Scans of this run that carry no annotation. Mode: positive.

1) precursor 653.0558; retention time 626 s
strong (>30%): 184.0736
medium (5-30%): 104.1078 199.7804 239.1399 260.0956 343.0719 354.6886

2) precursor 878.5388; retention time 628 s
strong (>30%): 184.0735 860.5312 878.5410
medium (5-30%): 844.5348
weak (<5%): 674.4022 688.4185 722.4250 760.4432 778.4520 792.5159 808.5122 826.5223 842.5194

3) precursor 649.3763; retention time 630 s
strong (>30%): 184.0734 631.4172
medium (5-30%): 191.2387 357.0172 364.4366 369.2354 639.8707
weak (<5%): 95.0496 124.9744

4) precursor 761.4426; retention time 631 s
strong (>30%): 184.0737 761.4474
medium (5-30%): 743.4304
weak (<5%): 185.0771 297.1327 595.1297 727.4368 752.4611

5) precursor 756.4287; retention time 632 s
strong (>30%): 184.0735 756.4336
medium (5-30%): 71.1020
weak (<5%): 239.8933

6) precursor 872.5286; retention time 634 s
strong (>30%): 872.5297
medium (5-30%): 184.0736 854.5235
weak (<5%): 63.0273 295.1021 398.3394 437.6583 507.9608 753.6125 826.5208 838.5139 855.5431 863.5338

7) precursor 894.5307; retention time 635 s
strong (>30%): 894.5436
medium (5-30%): 184.0735 860.5577 876.5551
weak (<5%): 104.1075 688.4183 704.4132 706.4343 720.4083 722.4272 730.4289 738.4183 764.4301 776.4355 794.4473 858.5446 885.5251

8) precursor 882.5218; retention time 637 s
strong (>30%): 864.5162 882.5229
medium (5-30%): 184.0734 848.5212
weak (<5%): 728.4474 764.4308 810.5269 828.5333 846.5239

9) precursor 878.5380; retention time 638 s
strong (>30%): 184.0735 860.5328 878.5419
medium (5-30%): 844.5356
weak (<5%): 674.4023 726.4326 760.4406 772.4412 792.5164 808.5131 826.5250 842.5203

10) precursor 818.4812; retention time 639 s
strong (>30%): 184.0736
medium (5-30%): 104.1079 800.5092 809.4822
weak (<5%): 58.0018 108.0659 185.0775 467.6797 570.9913 701.0084 704.4231

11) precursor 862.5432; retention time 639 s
strong (>30%): 184.0735 844.5338 862.5440
medium (5-30%): 828.5389
weak (<5%): 104.1076 672.4280 688.4190 706.4272 722.4243 726.4366 744.4455 762.4543 792.5143 808.5104 810.5278 826.5214

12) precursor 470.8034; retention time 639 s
strong (>30%): 470.8044
medium (5-30%): 184.0736
weak (<5%): 193.0242 225.0779 291.0077 456.1748

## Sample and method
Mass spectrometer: Q Exactive
Run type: standard
Material: lipid standard mix
Title: MetaboLights MTBLS378 - GNPS FDR-controlled metabolite annotation for high-resolution imaging mass spectrometry imaging MS (LC-MS assay)
MassIVE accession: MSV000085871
